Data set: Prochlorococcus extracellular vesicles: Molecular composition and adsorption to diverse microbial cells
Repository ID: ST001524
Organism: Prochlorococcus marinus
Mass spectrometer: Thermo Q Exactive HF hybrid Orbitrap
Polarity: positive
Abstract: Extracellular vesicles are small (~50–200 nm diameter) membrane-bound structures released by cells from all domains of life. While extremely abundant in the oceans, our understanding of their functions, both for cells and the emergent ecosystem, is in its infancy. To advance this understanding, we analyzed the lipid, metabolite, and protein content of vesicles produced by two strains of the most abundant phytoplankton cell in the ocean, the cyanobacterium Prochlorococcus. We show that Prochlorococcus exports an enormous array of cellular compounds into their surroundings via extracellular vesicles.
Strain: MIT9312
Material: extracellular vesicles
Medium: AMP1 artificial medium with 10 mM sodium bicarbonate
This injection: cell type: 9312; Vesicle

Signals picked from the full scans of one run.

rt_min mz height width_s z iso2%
0.04 115.076 1.0e6 4 1 -
0.04 105.070 6.2e5 4 - -
0.05 91.055 3.9e6 6 - -
0.05 101.097 3.4e6 6 1 -
0.05 99.081 2.8e6 5 - -
0.05 297.082 2.2e6 6 - -
0.05 101.060 1.8e6 7 - -
0.05 81.070 1.8e6 6 - -
0.05 107.050 1.7e6 6 1 -
0.05 97.029 1.5e6 6 - -
0.05 95.086 1.3e6 7 - -
0.05 107.086 1.2e6 7 1 -
0.05 121.065 1.2e6 7 1 -
0.05 115.112 9.7e5 6 1 -
0.05 99.045 9.1e5 6 - -
0.05 93.070 8.5e5 7 - -
0.05 111.044 8.0e5 7 - -
0.05 113.096 6.0e5 6 - -
0.07 97.065 1.4e6 6 - -
0.07 109.102 1.0e6 7 1 -
0.07 111.081 9.7e5 7 1 -
0.07 114.074 9.5e5 5 - -
0.07 135.081 8.1e5 7 - -
0.07 123.117 7.7e5 7 - -
0.07 83.086 7.1e5 6 - -
0.07 127.075 6.7e5 6 1 -
0.08 214.089 1.5e9 5 1 5
0.08 158.027 1.6e8 4 1 5
0.08 141.000 5.4e7 4 1 4
0.08 95.050 2.0e7 4 1 -
0.08 219.047 4.0e6 4 1 -
0.08 447.347 1.7e6 4 1 -
0.08 113.060 1.6e6 7 1 4
0.08 213.283 1.1e6 4 - -
0.08 81.034 1.0e6 4 - -
0.08 214.900 1.0e6 4 - -
0.08 242.085 9.0e5 4 - -
0.08 125.071 8.3e5 4 - -
0.08 89.060 8.1e5 6 - -
0.08 391.284 7.6e5 6 1 -
